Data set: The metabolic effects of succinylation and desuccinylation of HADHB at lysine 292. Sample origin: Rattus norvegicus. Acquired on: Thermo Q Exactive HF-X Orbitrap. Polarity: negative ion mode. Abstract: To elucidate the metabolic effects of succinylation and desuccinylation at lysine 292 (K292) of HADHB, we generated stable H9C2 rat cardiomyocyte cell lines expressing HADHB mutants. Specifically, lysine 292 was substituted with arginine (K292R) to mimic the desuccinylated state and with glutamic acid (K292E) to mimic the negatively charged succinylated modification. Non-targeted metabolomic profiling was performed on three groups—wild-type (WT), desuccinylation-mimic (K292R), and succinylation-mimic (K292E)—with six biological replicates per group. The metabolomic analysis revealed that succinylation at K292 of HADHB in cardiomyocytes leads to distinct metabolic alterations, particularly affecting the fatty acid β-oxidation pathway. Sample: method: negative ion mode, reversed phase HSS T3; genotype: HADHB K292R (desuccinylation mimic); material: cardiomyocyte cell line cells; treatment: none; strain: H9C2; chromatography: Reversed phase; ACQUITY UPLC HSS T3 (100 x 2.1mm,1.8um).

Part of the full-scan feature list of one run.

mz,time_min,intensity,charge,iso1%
153.0547,2.73,5.3e5,-,-
215.0323,2.73,5.0e5,-,-
300.1932,2.73,3.8e5,-,-
126.9038,2.73,3.5e5,-,-
195.8101,2.75,1.1e6,-,-
185.0447,2.75,3.4e5,-,-
771.3159,2.76,2.0e6,1,45
172.0970,2.76,7.8e5,-,-
422.1059,2.76,5.3e5,-,-
106.0400,2.77,3.5e6,-,-
385.1529,2.77,9.8e5,2,49
404.0555,2.77,6.1e5,-,-
124.0505,2.77,4.0e5,-,-
228.2049,2.77,3.6e5,-,-
110.0235,2.78,7.0e5,-,-
134.0349,2.78,4.8e5,-,-
108.0194,2.78,4.1e5,-,-
199.0186,2.78,3.7e5,-,-
148.0506,2.78,3.7e5,-,-
167.8357,2.80,4.2e5,-,-
860.3971,2.81,5.5e5,1,51
196.0102,2.82,2.1e6,-,-
218.1030,2.82,8.7e5,-,-
153.0216,2.82,3.7e5,-,-
638.4213,2.83,5.2e5,-,-
201.0763,2.85,7.2e5,-,-
210.9093,2.85,6.5e5,-,-
189.0763,2.85,3.8e5,-,-
137.0233,2.86,3.2e6,1,8
164.8350,2.86,9.1e5,-,-
93.0336,2.86,6.0e5,-,-
440.0610,2.87,1.4e6,-,-
208.9299,2.87,1.2e6,-,-
243.1709,2.87,7.3e5,-,-
847.9490,2.87,5.0e5,-,-
404.1487,2.89,1.7e6,1,26
338.0475,2.89,3.6e5,-,-
370.5802,2.90,7.1e5,-,-
848.4396,2.90,5.6e5,-,-
245.9836,2.90,3.8e5,-,-
742.1696,2.91,4.1e5,-,-
188.0381,2.92,6.5e5,-,-
468.2813,2.92,6.0e5,-,-
232.9748,2.94,4.0e6,-,-
158.9379,2.94,4.4e5,-,-
296.9510,2.94,4.0e5,-,-
838.9697,2.95,6.7e5,-,-
119.0240,2.95,4.6e5,-,-
178.0506,2.96,1.9e6,-,-
260.0960,2.96,9.6e5,-,-
196.8941,2.96,4.0e5,-,-
159.0650,2.97,3.6e6,1,8
185.1542,2.97,9.2e5,-,-
212.8863,2.97,4.3e5,-,-
839.4651,2.99,7.4e5,2,58
297.9437,2.99,3.6e5,-,-
604.3565,3.00,8.3e5,-,-
141.0549,3.01,1.3e6,-,-
429.2345,3.01,7.2e5,-,-
417.2132,3.01,4.1e5,-,-
123.0441,3.01,3.5e5,-,-
109.0285,3.02,8.4e5,-,-
136.8616,3.02,6.4e5,-,-
170.8326,3.02,5.0e5,-,-
157.0607,3.02,3.8e5,-,-
212.9100,3.02,3.5e5,-,-
140.0455,3.02,3.5e5,-,-
241.2164,3.04,1.5e6,-,-
289.0718,3.04,7.8e5,-,-
162.8928,3.04,6.4e5,-,-
118.9257,3.04,3.5e5,-,-
145.0861,3.05,2.7e6,-,-
87.0440,3.05,2.3e6,-,-
180.0659,3.05,3.9e5,-,-
252.0878,3.05,3.5e5,-,-
94.9894,3.06,4.0e5,-,-
984.3855,3.07,4.3e5,1,62
491.6851,3.09,1.4e6,2,57
314.9788,3.09,4.8e5,-,-
163.0917,3.09,4.5e5,-,-
154.9176,3.09,3.6e5,-,-
323.0278,3.09,3.4e5,-,-
225.0072,3.10,1.7e6,-,-
612.2729,3.10,9.1e5,2,84
612.3380,3.10,8.1e5,-,-
167.0345,3.10,6.8e5,-,-
457.0761,3.10,5.5e5,-,-
121.0384,3.10,5.0e5,-,-
278.9939,3.10,4.2e5,-,-
187.1333,3.10,3.5e5,-,-
169.8329,3.12,5.1e5,-,-
186.8646,3.14,5.8e5,-,-
313.4575,3.14,4.1e5,-,-
83.0242,3.15,4.2e6,-,-
473.2586,3.15,9.0e5,1,35
351.0272,3.15,4.9e5,-,-
82.0288,3.15,4.2e5,-,-
283.9547,3.15,3.9e5,-,-
125.0597,3.15,3.7e5,-,-
226.0068,3.15,3.4e5,-,-
160.8413,3.16,2.9e6,-,-
158.0810,3.16,1.5e6,-,-
236.0950,3.16,7.9e5,-,-
313.0732,3.16,7.4e5,-,-
156.0659,3.16,6.7e5,-,-
329.0468,3.16,6.4e5,-,-
79.9564,3.16,5.6e5,-,-
548.9574,3.16,4.4e5,-,-
289.0274,3.17,5.7e5,-,-
155.0454,3.17,3.5e5,-,-
126.0186,3.17,3.4e5,-,-
119.0379,3.19,7.4e5,-,-
410.5635,3.19,7.0e5,-,-
115.0582,3.19,3.4e5,-,-
215.0916,3.20,8.6e5,-,-
141.0289,3.20,3.4e5,-,-
253.1063,3.20,3.4e5,-,-
96.9768,3.21,7.7e5,-,-
673.3716,3.21,6.7e5,2,61
277.1548,3.21,5.4e5,-,-
864.3937,3.24,4.4e5,-,-
333.1117,3.25,1.6e6,-,-
593.2753,3.25,6.2e5,-,-
89.0298,3.25,4.1e5,-,-
438.6666,3.26,4.0e6,2,34
149.0235,3.26,1.3e6,-,-
479.1959,3.26,9.7e5,1,38
240.0802,3.26,3.7e5,-,-
240.4842,3.26,3.4e5,-,-
118.0401,3.27,1.8e6,-,-
534.2108,3.27,3.8e5,-,-
878.3378,3.29,5.4e5,-,-
162.0481,3.29,3.4e5,-,-
231.0807,3.31,8.1e5,-,-
740.8907,3.31,7.8e5,2,80
234.1577,3.31,3.8e5,-,-
197.0921,3.31,3.7e5,-,-
517.2856,3.32,6.4e5,-,-
529.9485,3.32,4.4e5,-,-
172.8298,3.32,3.6e5,-,-
185.0812,3.34,2.5e6,1,11
391.5705,3.34,1.1e6,-,-
85.0649,3.34,6.7e5,-,-
258.0804,3.34,3.8e5,-,-
193.0062,3.35,1.4e6,-,-
717.4125,3.35,7.9e5,2,60
213.0753,3.35,6.6e5,-,-
784.1444,3.35,5.8e5,1,47
222.0894,3.35,5.1e5,-,-
344.9781,3.35,4.1e5,-,-
268.1167,3.35,4.0e5,-,-
103.0025,3.35,3.9e5,-,-
119.0240,3.35,3.7e5,-,-
735.4007,3.35,3.4e5,-,-
209.0451,3.36,3.9e6,1,10
525.2783,3.36,7.4e5,2,65
139.0753,3.36,4.8e5,-,-
92.0242,3.36,4.7e5,-,-
231.9782,3.36,4.6e5,-,-
277.0168,3.36,3.9e5,-,-
113.0346,3.36,3.4e5,-,-
199.8044,3.38,6.6e5,-,-
731.4134,3.38,6.0e5,2,95
468.1443,3.38,5.1e5,-,-
100.0393,3.38,3.7e5,-,-
132.8667,3.39,1.6e6,-,-
192.0657,3.39,1.1e6,-,-
795.4384,3.39,4.8e5,-,-
573.1169,3.39,4.3e5,-,-
213.9632,3.40,4.4e6,1,7
134.8641,3.40,1.6e6,-,-
431.2280,3.40,1.3e6,1,29
172.0970,3.40,1.1e6,-,-
436.1216,3.40,1.1e6,1,29
467.2060,3.40,7.5e5,-,-
609.1468,3.41,6.7e5,-,-
561.3128,3.41,4.9e5,-,-
392.0724,3.41,4.2e5,-,-
199.0187,3.41,3.5e5,-,-
215.9813,3.41,3.4e5,-,-
196.1340,3.43,3.9e6,1,12
296.0931,3.43,2.1e6,1,17
240.1239,3.43,1.8e6,-,-
372.0870,3.43,1.2e6,-,-
202.1075,3.43,7.7e5,-,-
153.0186,3.43,6.1e5,-,-
394.0692,3.43,5.3e5,-,-
138.0552,3.44,5.9e5,-,-
338.0476,3.44,5.1e5,-,-
454.6504,3.44,5.1e5,-,-
529.9419,3.44,4.5e5,-,-
811.3772,3.45,6.2e5,-,-
435.2252,3.45,4.8e5,-,-
234.1578,3.45,4.6e5,-,-
321.0945,3.45,3.9e5,-,-
115.0139,3.48,3.5e5,-,-
364.1860,3.49,1.2e6,-,-
462.1945,3.49,6.3e5,-,-
385.1291,3.50,1.0e6,-,-
439.0761,3.50,6.6e5,-,-
